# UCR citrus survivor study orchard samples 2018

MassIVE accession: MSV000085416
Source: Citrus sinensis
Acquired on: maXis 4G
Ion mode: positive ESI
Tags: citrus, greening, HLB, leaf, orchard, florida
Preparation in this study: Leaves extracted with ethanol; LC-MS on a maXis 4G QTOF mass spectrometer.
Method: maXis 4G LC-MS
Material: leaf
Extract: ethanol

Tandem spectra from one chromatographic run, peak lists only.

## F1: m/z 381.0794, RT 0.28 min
(116.0709 481)
(117.0724 31)
(241.1520 19)
(381.0797 999)

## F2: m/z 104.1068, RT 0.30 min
(86.0596 39)
(87.0441 151)
(104.1069 999)

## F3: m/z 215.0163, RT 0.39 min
(88.0183 71)
(95.0882 74)
(106.0290 71)
(113.9653 65)
(116.0683 57)
(128.0562 74)
(130.0917 76)
(132.0991 59)
(151.0054 69)
(168.0448 76)
(171.0371 60)
(173.0859 74)
(176.0526 65)
(180.0676 60)
(181.1006 60)
(190.9992 76)
(191.0396 131)
(215.0182 999)

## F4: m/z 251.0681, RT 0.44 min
(85.0276 325)
(105.0336 164)
(112.0215 124)
(136.0653 383)
(138.0575 124)
(140.0159 179)
(145.0534 147)
(156.0265 130)
(159.0268 124)
(161.0109 118)
(163.0516 130)
(169.0590 112)
(181.0383 184)
(186.0230 311)
(204.0334 164)
(206.0507 130)
(207.0359 121)
(251.0674 999)

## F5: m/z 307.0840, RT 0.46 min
(76.0396 211)
(83.0496 161)
(84.0433 619)
(127.0399 269)
(130.0518 999)
(130.0850 213)
(131.0491 270)
(144.0661 143)
(151.0943 152)
(162.0219 310)
(177.0353 213)
(179.0460 245)
(216.0332 133)
(229.0846 272)
(231.0428 167)
(235.0210 187)
(257.0757 243)
(305.1185 634)

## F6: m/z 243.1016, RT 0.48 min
(113.0366 56)
(115.0552 54)
(131.0488 339)
(159.0448 111)
(160.0719 46)
(175.0378 157)
(187.0403 224)
(189.0564 778)
(201.0579 237)
(210.0681 74)
(212.0826 46)
(213.0508 123)
(225.0822 49)
(227.0720 56)
(228.0811 70)
(229.0853 134)
(241.1593 148)
(243.1026 999)

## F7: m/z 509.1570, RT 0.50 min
(136.0611 439)
(145.0284 85)
(166.0878 56)
(177.0556 244)
(182.0829 46)
(187.0570 53)
(229.0844 86)
(251.0681 409)
(252.0706 66)
(259.0947 74)
(261.0557 51)
(268.1050 330)
(269.0762 87)
(269.1051 61)
(281.0790 999)
(282.0779 142)
(289.0886 376)
(299.0906 203)

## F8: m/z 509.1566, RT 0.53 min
(136.0610 403)
(137.0661 49)
(177.0549 167)
(203.0526 58)
(251.0269 41)
(251.0680 566)
(252.0728 43)
(259.0984 43)
(260.1019 47)
(268.1045 379)
(269.1055 79)
(275.1094 79)
(281.0789 999)
(282.0811 147)
(289.0901 429)
(290.0942 79)
(299.0892 165)
(300.0965 87)

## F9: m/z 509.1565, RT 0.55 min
(136.0624 541)
(149.0601 44)
(177.0549 307)
(203.0510 54)
(229.0860 63)
(251.0690 644)
(252.0746 100)
(259.0960 70)
(268.1050 465)
(269.0761 106)
(269.1084 95)
(281.0792 999)
(282.0810 146)
(287.0741 55)
(289.0908 572)
(290.0885 48)
(299.0909 113)

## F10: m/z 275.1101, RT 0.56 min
(76.0374 89)
(85.0275 160)
(116.0770 142)
(127.0398 350)
(174.9954 115)
(185.1425 118)
(187.0564 107)
(191.0219 91)
(202.0473 97)
(211.0677 93)
(213.0524 130)
(229.0860 284)
(256.0058 95)
(257.0292 97)
(257.0403 128)
(259.0966 815)
(262.0643 95)
(275.1109 999)

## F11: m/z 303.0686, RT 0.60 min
(84.0773 101)
(116.0676 135)
(132.0990 117)
(139.0372 252)
(154.0924 112)
(175.0739 117)
(177.0619 112)
(180.0207 96)
(229.0485 110)
(230.0825 124)
(232.0503 105)
(251.0797 99)
(252.0571 108)
(259.0937 669)
(290.0792 289)
(300.0172 103)
(301.0874 195)
(303.0681 999)

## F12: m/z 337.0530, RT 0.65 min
(85.0299 60)
(120.0135 40)
(147.0409 62)
(158.1550 41)
(161.0836 44)
(175.0387 52)
(181.0888 40)
(192.0655 42)
(203.1777 64)
(215.0133 40)
(220.0471 40)
(229.0867 85)
(230.0558 55)
(264.1394 41)
(290.0392 41)
(303.1284 68)
(335.1276 115)
(337.0536 999)

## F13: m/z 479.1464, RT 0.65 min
(120.0805 173)
(166.0859 140)
(188.0705 53)
(203.0490 68)
(212.0947 58)
(229.0872 47)
(243.0433 44)
(251.0680 999)
(252.0725 163)
(259.1033 73)
(261.0626 48)
(269.0817 280)
(289.0864 100)

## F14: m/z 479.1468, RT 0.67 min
(120.0807 104)
(129.0518 42)
(166.0847 197)
(229.0903 65)
(251.0687 999)
(252.0696 171)
(253.0766 73)
(259.0956 75)
(261.0575 58)
(269.0770 124)

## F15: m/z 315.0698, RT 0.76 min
(83.0497 42)
(101.0240 84)
(105.0336 999)
(106.0353 90)
(121.0299 77)
(123.0441 85)
(129.0192 50)
(233.0233 78)
(297.0646 41)
(313.1447 73)
(315.0706 211)

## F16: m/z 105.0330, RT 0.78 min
(77.0383 236)
(87.0425 127)
(105.0317 999)

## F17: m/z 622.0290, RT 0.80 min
(83.0493 63)
(211.0712 51)
(214.9925 65)
(225.0092 58)
(289.0909 54)
(295.0303 45)
(297.0643 48)
(303.1045 65)
(313.1483 48)
(315.0726 47)
(365.1147 75)
(366.1033 52)
(389.1398 58)
(403.0863 61)
(415.9817 57)
(477.9871 86)
(540.0093 127)
(622.0278 999)

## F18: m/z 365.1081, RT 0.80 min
(85.0316 155)
(127.0392 142)
(151.0377 101)
(166.0905 109)
(173.0545 111)
(185.0427 171)
(201.0939 98)
(203.0542 148)
(206.0426 168)
(229.0843 160)
(239.0600 106)
(245.0113 127)
(245.1036 158)
(263.1174 109)
(300.0743 104)
(327.0510 109)
(363.1664 109)
(365.1055 999)

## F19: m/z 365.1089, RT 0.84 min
(77.0378 137)
(87.0418 190)
(110.9755 155)
(116.0687 158)
(120.0112 152)
(138.0529 190)
(162.0436 146)
(185.0380 214)
(203.0519 357)
(206.0448 172)
(228.0892 152)
(239.0397 170)
(245.1092 170)
(249.0516 137)
(261.1163 140)
(273.0565 140)
(274.9818 146)
(365.1057 999)

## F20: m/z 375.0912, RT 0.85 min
(105.0322 174)
(116.0721 498)
(127.0383 999)
(136.0605 392)
(139.0065 72)
(145.0254 62)
(147.0443 220)
(159.0364 63)
(163.0398 298)
(177.0561 103)
(189.0200 58)
(199.1259 71)
(231.0494 94)
(233.0294 86)
(289.0560 184)
(328.1614 111)
(373.1105 459)
(375.0910 208)

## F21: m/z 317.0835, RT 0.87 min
(77.0368 41)
(101.0224 61)
(105.0332 999)
(106.0363 105)
(129.0160 60)
(147.0267 78)
(229.0873 60)
(233.0235 66)
(234.0359 41)
(251.0574 51)
(259.0942 110)
(315.0706 47)
(317.0838 354)

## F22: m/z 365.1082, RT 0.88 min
(85.0282 300)
(105.0373 169)
(121.0651 116)
(123.1175 121)
(127.0431 141)
(145.0477 141)
(156.9675 144)
(169.1235 149)
(177.0548 169)
(189.0467 119)
(203.0520 237)
(206.1033 177)
(207.1088 144)
(231.0536 119)
(233.1058 141)
(317.0680 124)
(363.1592 298)
(365.1050 999)

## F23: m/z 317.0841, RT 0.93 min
(77.0396 63)
(81.0350 41)
(101.0243 57)
(105.0334 999)
(106.0358 129)
(123.0442 55)
(233.0269 85)
(259.0967 105)
(315.0688 86)
(315.1025 75)
(317.0810 229)

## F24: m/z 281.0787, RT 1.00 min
(85.0279 80)
(115.0361 63)
(116.0671 52)
(120.0805 64)
(127.0426 63)
(129.0531 55)
(136.0786 61)
(157.0507 107)
(160.1135 87)
(173.0235 53)
(173.0448 59)
(175.0598 55)
(193.0446 80)
(203.0569 68)
(206.0537 59)
(231.0870 62)
(263.0725 72)
(281.0806 999)

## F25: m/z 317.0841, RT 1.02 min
(77.0386 63)
(105.0335 999)
(106.0373 102)
(123.0449 81)
(147.0263 52)
(195.0634 40)
(233.0261 46)
(259.0963 82)
(273.0956 47)
(315.0702 79)
(317.0827 246)

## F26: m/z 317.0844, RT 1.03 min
(105.0335 999)
(106.0360 127)
(147.0297 66)
(233.0262 95)
(259.0945 72)
(273.0966 40)
(315.1026 40)
(317.0845 436)

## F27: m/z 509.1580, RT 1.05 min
(105.0347 62)
(147.0425 66)
(188.0715 54)
(251.0676 576)
(252.0693 66)
(269.0792 55)
(281.0795 999)
(282.0834 177)
(289.0896 42)
(299.0907 215)

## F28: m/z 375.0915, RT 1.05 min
(105.0333 101)
(116.0686 90)
(127.0388 999)
(128.0421 112)
(145.0524 67)
(146.0610 40)
(147.0431 91)
(159.0305 42)
(163.0409 157)
(289.0500 90)
(329.1201 45)
(373.1133 142)
(375.0891 139)

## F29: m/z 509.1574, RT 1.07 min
(105.0302 45)
(188.0680 67)
(205.1032 41)
(242.1011 62)
(251.0685 426)
(252.0738 95)
(265.1594 42)
(267.1056 43)
(269.0788 46)
(281.0790 999)
(282.0843 143)
(289.0916 45)
(299.0921 144)
(300.0959 47)

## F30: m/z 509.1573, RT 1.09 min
(105.0324 57)
(127.0385 87)
(200.0888 43)
(229.0877 55)
(242.1026 92)
(243.0491 64)
(251.0703 407)
(269.0777 125)
(281.0804 999)
(282.0829 107)
(289.0886 193)
(299.0925 246)
(507.1505 45)
